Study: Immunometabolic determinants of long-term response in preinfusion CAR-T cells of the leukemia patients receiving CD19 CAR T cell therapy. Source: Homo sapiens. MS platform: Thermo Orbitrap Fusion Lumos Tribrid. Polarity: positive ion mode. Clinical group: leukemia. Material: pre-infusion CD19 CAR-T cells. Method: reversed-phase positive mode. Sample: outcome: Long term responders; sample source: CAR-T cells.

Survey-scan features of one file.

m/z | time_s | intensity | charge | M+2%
119.060 | 580 | 1.9e5 | - | -
137.090 | 580 | 1.8e5 | - | -
204.088 | 580 | 1.7e5 | - | -
114.066 | 580 | 1.6e5 | - | -
139.988 | 582 | 9.5e5 | - | -
556.442 | 582 | 6.1e5 | 1 | -
129.102 | 582 | 5.4e5 | - | -
630.193 | 582 | 4.6e5 | - | -
123.092 | 582 | 4.0e5 | - | -
136.087 | 583 | 1.5e6 | - | -
299.062 | 583 | 1.5e6 | 1 | -
445.120 | 583 | 1.5e6 | 1 | 26
138.102 | 583 | 1.5e6 | 1 | -
248.059 | 583 | 1.1e6 | - | -
549.416 | 583 | 1.1e6 | 2 | -
137.082 | 583 | 1.1e6 | - | -
281.051 | 583 | 9.4e5 | - | -
480.157 | 583 | 9.4e5 | 1 | 26
512.416 | 583 | 7.6e5 | 1 | -
322.078 | 583 | 5.8e5 | - | -
139.098 | 583 | 5.2e5 | - | -
180.124 | 583 | 4.9e5 | - | -
429.089 | 583 | 4.9e5 | 1 | -
149.045 | 583 | 4.2e5 | - | -
231.135 | 583 | 3.7e5 | - | -
169.108 | 583 | 3.4e5 | - | -
1080.797 | 583 | 3.3e5 | 1 | -
167.055 | 583 | 3.3e5 | - | -
219.135 | 583 | 3.0e5 | - | -
224.063 | 583 | 2.7e5 | - | -
208.156 | 583 | 2.6e5 | - | -
220.156 | 583 | 2.6e5 | - | -
196.156 | 583 | 2.4e5 | - | -
540.903 | 583 | 2.3e5 | - | -
225.061 | 583 | 1.8e5 | - | -
221.151 | 583 | 1.8e5 | - | -
127.123 | 583 | 1.7e5 | - | -
512.468 | 583 | 8.3e5 | - | -
141.102 | 583 | 1.9e5 | - | -
612.183 | 583 | 1.9e5 | - | -
178.284 | 584 | 7.9e5 | - | -
242.248 | 584 | 4.7e5 | - | -
200.093 | 584 | 4.4e5 | - | -
227.104 | 584 | 2.4e5 | - | -
159.066 | 584 | 2.0e5 | - | -
183.124 | 584 | 1.9e5 | - | -
186.077 | 584 | 1.7e5 | - | -
160.074 | 584 | 1.7e5 | - | -
319.300 | 584 | 8.6e5 | 1 | -
376.319 | 584 | 6.7e5 | 1 | -
541.405 | 584 | 1.7e5 | - | -
228.196 | 585 | 2.0e5 | - | -
124.052 | 586 | 4.4e5 | - | -
674.463 | 586 | 4.4e5 | 1 | -
138.102 | 588 | 1.2e6 | - | -
186.222 | 588 | 5.5e5 | - | -
548.301 | 588 | 6.0e5 | 1 | -
746.566 | 588 | 4.2e5 | - | -
604.364 | 588 | 3.3e5 | 1 | -
168.113 | 588 | 2.4e5 | - | -
762.500 | 588 | 2.4e5 | 1 | -
589.328 | 588 | 1.9e5 | - | -
397.201 | 588 | 1.8e5 | - | -
119.085 | 588 | 1.7e5 | - | -
702.537 | 589 | 2.6e5 | 1 | -
680.348 | 589 | 1.4e6 | 1 | -
1291.130 | 589 | 1.3e6 | 2 | -
682.363 | 589 | 1.2e6 | 1 | -
1273.603 | 589 | 5.1e5 | - | -
178.284 | 589 | 5.0e5 | - | -
974.958 | 589 | 4.5e5 | 2 | -
1293.613 | 589 | 4.4e5 | - | -
269.100 | 589 | 3.7e5 | - | -
1295.585 | 589 | 2.7e5 | 1 | -
668.348 | 589 | 2.7e5 | - | -
1294.109 | 589 | 2.2e5 | - | -
228.232 | 590 | 1.5e6 | - | -
576.411 | 590 | 4.1e5 | 1 | -
425.411 | 590 | 6.6e5 | 1 | -
410.374 | 590 | 4.6e5 | - | -
307.300 | 590 | 2.1e5 | - | -
374.303 | 591 | 8.8e5 | 1 | -
138.102 | 591 | 1.6e6 | - | -
128.118 | 591 | 1.5e6 | - | -
167.129 | 591 | 9.6e5 | - | -
140.118 | 591 | 8.7e5 | - | -
130.159 | 591 | 8.3e5 | - | -
152.118 | 591 | 7.1e5 | - | -
194.140 | 591 | 6.7e5 | - | -
109.076 | 591 | 6.7e5 | - | -
179.129 | 591 | 6.3e5 | - | -
114.102 | 591 | 4.7e5 | - | -
125.107 | 591 | 4.5e5 | - | -
181.145 | 591 | 3.6e5 | - | -
193.145 | 591 | 3.5e5 | - | -
427.303 | 591 | 3.3e5 | - | -
166.134 | 591 | 2.5e5 | - | -
205.145 | 591 | 2.0e5 | - | -
154.117 | 591 | 1.9e5 | - | -
195.160 | 591 | 1.8e5 | - | -
